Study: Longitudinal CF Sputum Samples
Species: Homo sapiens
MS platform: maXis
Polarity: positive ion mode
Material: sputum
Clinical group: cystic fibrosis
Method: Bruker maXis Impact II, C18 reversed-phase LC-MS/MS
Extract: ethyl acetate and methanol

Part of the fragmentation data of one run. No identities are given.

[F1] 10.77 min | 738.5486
164.0065 -> I=7,
184.0735 -> I=100,
185.0745 -> I=13,
599.4949 -> I=5,
681.4866 -> I=5,
683.4927 -> I=6,
735.5746 -> I=5,
738.5463 -> I=10

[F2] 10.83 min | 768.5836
146.9827 -> I=6,
164.0050 -> I=8,
184.0724 -> I=100,
185.0718 -> I=5,
341.2996 -> I=6,
563.5383 -> I=7,
564.5455 -> I=6,
627.5340 -> I=9,
628.5357 -> I=6,
707.4981 -> I=5,
709.5111 -> I=19,
710.5043 -> I=6,
711.5158 -> I=4,
768.5910 -> I=19

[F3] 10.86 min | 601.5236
120.0833 -> I=9,
133.0974 -> I=6,
135.0773 -> I=6,
142.9860 -> I=6,
177.0873 -> I=5,
179.0620 -> I=5,
184.0360 -> I=6,
226.0308 -> I=5,
252.2597 -> I=7,
257.1071 -> I=7,
307.1505 -> I=6,
323.1836 -> I=5,
501.4432 -> I=5,
523.2744 -> I=7,
541.3878 -> I=6,
543.4016 -> I=4,
557.4914 -> I=6,
557.5345 -> I=8,
598.8886 -> I=6,
599.5200 -> I=5,
601.5259 -> I=100

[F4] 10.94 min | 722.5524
184.0723 -> I=100,
185.0770 -> I=9,
578.5291 -> I=5,
681.4755 -> I=7,
720.5838 -> I=5,
722.5504 -> I=88

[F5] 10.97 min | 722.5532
184.0726 -> I=69,
185.0743 -> I=4,
681.4859 -> I=5,
720.5832 -> I=5,
722.5522 -> I=100

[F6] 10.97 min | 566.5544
186.1173 -> I=5,
193.0885 -> I=8,
237.2398 -> I=8,
249.1013 -> I=6,
252.2659 -> I=33,
264.2683 -> I=100,
265.2006 -> I=5,
265.2688 -> I=52,
268.2733 -> I=6,
275.2007 -> I=8,
279.1256 -> I=8,
279.1570 -> I=5,
282.2752 -> I=39,
283.2841 -> I=12,
309.1298 -> I=6,
310.3114 -> I=22,
333.1582 -> I=6,
395.1306 -> I=5,
406.3554 -> I=8,
420.2823 -> I=5,
462.4192 -> I=5,
564.6124 -> I=5

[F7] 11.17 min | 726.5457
95.0879 -> I=19,
120.9663 -> I=16,
146.9821 -> I=31,
164.0071 -> I=63,
184.0744 -> I=22,
265.2473 -> I=20,
279.2671 -> I=26,
280.2699 -> I=20,
337.2715 -> I=72,
338.2803 -> I=18,
339.2870 -> I=100,
340.2933 -> I=16,
390.2761 -> I=25,
540.4747 -> I=24,
541.4825 -> I=15,
542.4910 -> I=18,
561.5259 -> I=14,
587.5374 -> I=18,
588.5446 -> I=16,
664.4748 -> I=23,
681.4804 -> I=78,
724.5286 -> I=57

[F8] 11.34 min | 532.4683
123.0431 -> I=10,
123.0795 -> I=7,
125.0609 -> I=10,
165.0535 -> I=6,
165.0922 -> I=10,
171.0357 -> I=8,
190.1237 -> I=8,
198.9935 -> I=5,
231.0486 -> I=8,
257.0683 -> I=7,
275.1523 -> I=5,
280.1059 -> I=6,
317.1647 -> I=7,
327.1634 -> I=6,
430.2793 -> I=7,
446.2771 -> I=7,
489.3188 -> I=5,
504.2780 -> I=7,
530.4595 -> I=5,
532.4643 -> I=100

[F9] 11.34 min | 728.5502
120.9660 -> I=9,
146.9810 -> I=26,
164.0092 -> I=14,
184.0743 -> I=38,
294.3159 -> I=18,
337.2746 -> I=18,
338.2741 -> I=8,
339.2864 -> I=100,
340.2887 -> I=10,
390.2726 -> I=13,
392.2870 -> I=12,
523.4756 -> I=14,
524.4711 -> I=9,
545.4548 -> I=11,
585.5169 -> I=8,
589.5520 -> I=9,
669.4388 -> I=17,
670.4353 -> I=9,
682.4907 -> I=13,
724.5438 -> I=9,
725.5132 -> I=14,
725.5646 -> I=12

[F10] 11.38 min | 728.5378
109.1027 -> I=8,
135.1158 -> I=14,
146.9802 -> I=35,
149.1374 -> I=8,
164.0084 -> I=8,
184.0731 -> I=42,
292.3070 -> I=9,
337.2718 -> I=16,
339.2888 -> I=100,
340.2943 -> I=18,
390.2758 -> I=20,
392.2927 -> I=13,
442.2472 -> I=8,
523.4663 -> I=13,
666.4866 -> I=8,
669.4432 -> I=15,
670.4480 -> I=11,
682.4879 -> I=10,
724.5646 -> I=9,
725.5180 -> I=17,
725.5726 -> I=9,
726.5660 -> I=9

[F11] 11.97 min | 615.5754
109.0728 -> I=9,
123.0780 -> I=7,
155.1294 -> I=7,
164.0778 -> I=5,
175.1073 -> I=9,
221.1114 -> I=12,
223.0889 -> I=6,
235.1304 -> I=8,
243.0901 -> I=11,
244.0971 -> I=7,
253.1977 -> I=6,
267.1176 -> I=6,
305.1296 -> I=5,
321.1632 -> I=5,
327.1418 -> I=6,
353.1644 -> I=6,
393.2203 -> I=6,
501.3032 -> I=5,
525.4296 -> I=6,
559.4891 -> I=6,
613.4993 -> I=8,
615.5745 -> I=100

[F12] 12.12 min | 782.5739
183.1122 -> I=5,
184.0735 -> I=100,
227.1327 -> I=4,
233.2175 -> I=4,
337.2690 -> I=7,
338.2765 -> I=6,
339.2858 -> I=6,
339.3128 -> I=6,
363.3263 -> I=5,
386.2786 -> I=7,
467.2641 -> I=5,
576.5086 -> I=6,
577.5184 -> I=12,
597.4890 -> I=11,
598.4711 -> I=5,
599.4987 -> I=8,
600.4977 -> I=7,
640.5732 -> I=6,
721.4734 -> I=15,
723.4685 -> I=7,
780.5461 -> I=14,
782.5704 -> I=10

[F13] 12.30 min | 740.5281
93.0717 -> I=8,
109.0671 -> I=9,
145.9940 -> I=14,
146.9811 -> I=18,
184.0724 -> I=100,
301.0627 -> I=7,
313.2726 -> I=9,
321.1707 -> I=8,
351.1610 -> I=8,
549.4875 -> I=9,
558.5127 -> I=8,
577.5201 -> I=14,
578.5214 -> I=7,
597.5396 -> I=7,
599.4968 -> I=24,
603.5350 -> I=15,
671.5517 -> I=15,
681.4841 -> I=7,
683.4922 -> I=25,
684.4706 -> I=8,
684.5062 -> I=14,
740.5234 -> I=9

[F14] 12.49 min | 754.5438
86.0984 -> I=6,
95.0876 -> I=10,
121.1022 -> I=7,
146.9809 -> I=29,
164.0084 -> I=20,
184.0734 -> I=100,
307.2975 -> I=10,
337.2732 -> I=23,
339.2889 -> I=13,
361.2714 -> I=12,
549.4935 -> I=13,
571.4696 -> I=28,
571.5549 -> I=8,
587.5453 -> I=5,
589.5439 -> I=7,
614.5511 -> I=6,
695.4607 -> I=20,
696.4465 -> I=7,
696.4769 -> I=9,
697.4742 -> I=9,
709.5233 -> I=17,
752.5530 -> I=9

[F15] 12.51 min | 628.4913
110.1123 -> I=13,
137.0568 -> I=9,
138.0796 -> I=7,
181.0898 -> I=9,
191.1055 -> I=10,
197.0823 -> I=7,
200.0962 -> I=6,
210.0793 -> I=7,
241.0901 -> I=7,
311.1533 -> I=9,
327.1811 -> I=7,
355.0633 -> I=6,
366.3741 -> I=7,
371.1004 -> I=7,
379.2423 -> I=7,
405.3311 -> I=9,
515.4469 -> I=7,
543.4284 -> I=7,
560.5037 -> I=100,
561.5050 -> I=42,
625.3160 -> I=8,
625.4164 -> I=7

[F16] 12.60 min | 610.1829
167.0560 -> I=18,
167.1467 -> I=15,
221.0865 -> I=11,
239.0934 -> I=85,
240.0942 -> I=15,
281.0492 -> I=18,
282.2762 -> I=11,
285.0093 -> I=30,
286.0104 -> I=23,
299.0587 -> I=51,
300.0650 -> I=18,
303.0146 -> I=14,
310.3091 -> I=10,
327.3286 -> I=10,
344.9865 -> I=15,
355.0706 -> I=100,
356.0699 -> I=46,
357.0685 -> I=21,
373.0850 -> I=18,
400.9858 -> I=18,
418.9967 -> I=23,
489.0593 -> I=15

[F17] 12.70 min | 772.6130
184.0726 -> I=100,
185.0690 -> I=4,
186.0815 -> I=7,
630.5385 -> I=4,
709.4938 -> I=4,
731.4905 -> I=4,
768.5763 -> I=5,
769.5922 -> I=4,
770.5962 -> I=10

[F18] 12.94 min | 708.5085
184.0729 -> I=100,
376.2232 -> I=4,
439.1994 -> I=8,
495.2649 -> I=39,
496.2667 -> I=15,
551.3293 -> I=67,
552.3306 -> I=15,
553.3318 -> I=5,
607.3883 -> I=76,
608.3927 -> I=38,
609.4037 -> I=7,
663.4493 -> I=64,
664.4521 -> I=16,
706.5396 -> I=5,
708.5060 -> I=5

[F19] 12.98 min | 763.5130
101.0720 -> I=75,
102.0754 -> I=5,
184.0727 -> I=100,
185.0735 -> I=6,
707.4995 -> I=14,
708.4929 -> I=5,
759.5624 -> I=7,
760.5917 -> I=6

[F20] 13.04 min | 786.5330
122.0986 -> I=13,
123.0911 -> I=11,
124.0867 -> I=57,
125.0847 -> I=14,
184.0724 -> I=100,
185.0767 -> I=5,
186.0803 -> I=5,
607.3859 -> I=9,
664.4460 -> I=5,
784.5758 -> I=11

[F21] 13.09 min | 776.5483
146.9803 -> I=17,
164.0052 -> I=13,
184.0731 -> I=100,
185.0719 -> I=6,
186.0813 -> I=6,
265.2478 -> I=5,
361.2710 -> I=9,
387.2830 -> I=4,
575.4993 -> I=7,
597.4796 -> I=15,
633.5210 -> I=6,
634.5236 -> I=5,
637.5266 -> I=5,
637.5626 -> I=5,
721.4791 -> I=15,
731.4991 -> I=10,
732.5060 -> I=8,
735.5422 -> I=6,
773.5190 -> I=9,
774.5406 -> I=12,
776.5424 -> I=10

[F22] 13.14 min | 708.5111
184.0736 -> I=100,
185.0782 -> I=8,
495.2665 -> I=8,
551.3297 -> I=13,
607.3921 -> I=12,
608.3943 -> I=7,
663.4473 -> I=8,
706.5460 -> I=6

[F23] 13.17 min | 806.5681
146.9821 -> I=63,
184.0736 -> I=100,
185.0769 -> I=9,
207.9966 -> I=20,
337.2745 -> I=15,
361.2755 -> I=10,
387.2893 -> I=9,
446.3506 -> I=5,
601.5217 -> I=16,
602.5362 -> I=5,
603.5342 -> I=16,
619.5239 -> I=5,
623.4948 -> I=50,
624.5008 -> I=22,
625.5139 -> I=33,
626.5258 -> I=9,
747.4934 -> I=39,
748.5096 -> I=18,
749.5048 -> I=28,
802.5828 -> I=5,
804.5941 -> I=8,
806.5622 -> I=62

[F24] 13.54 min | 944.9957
208.9725 -> I=18,
263.9635 -> I=21,
289.9255 -> I=19,
349.9614 -> I=15,
356.8981 -> I=23,
432.9437 -> I=26,
450.2052 -> I=15,
658.1281 -> I=16,
756.5787 -> I=20,
802.7280 -> I=45,
807.8515 -> I=31,
821.8449 -> I=16,
822.0035 -> I=16,
828.7366 -> I=23,
837.0898 -> I=18,
839.5988 -> I=15,
841.1784 -> I=22,
850.3688 -> I=16,
855.7197 -> I=26,
891.3689 -> I=21,
902.5641 -> I=18,
944.9958 -> I=100

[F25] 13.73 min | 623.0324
232.0657 -> I=25,
299.0610 -> I=33,
313.9388 -> I=26,
331.9613 -> I=51,
332.0226 -> I=26,
350.9555 -> I=39,
352.9471 -> I=32,
359.4258 -> I=25,
393.9711 -> I=23,
406.2852 -> I=21,
413.8444 -> I=25,
418.3043 -> I=30,
449.4707 -> I=35,
456.8407 -> I=22,
457.9763 -> I=27,
477.9886 -> I=47,
478.8247 -> I=26,
501.2763 -> I=26,
515.5651 -> I=31,
539.9954 -> I=100,
558.0165 -> I=71,
563.3231 -> I=20
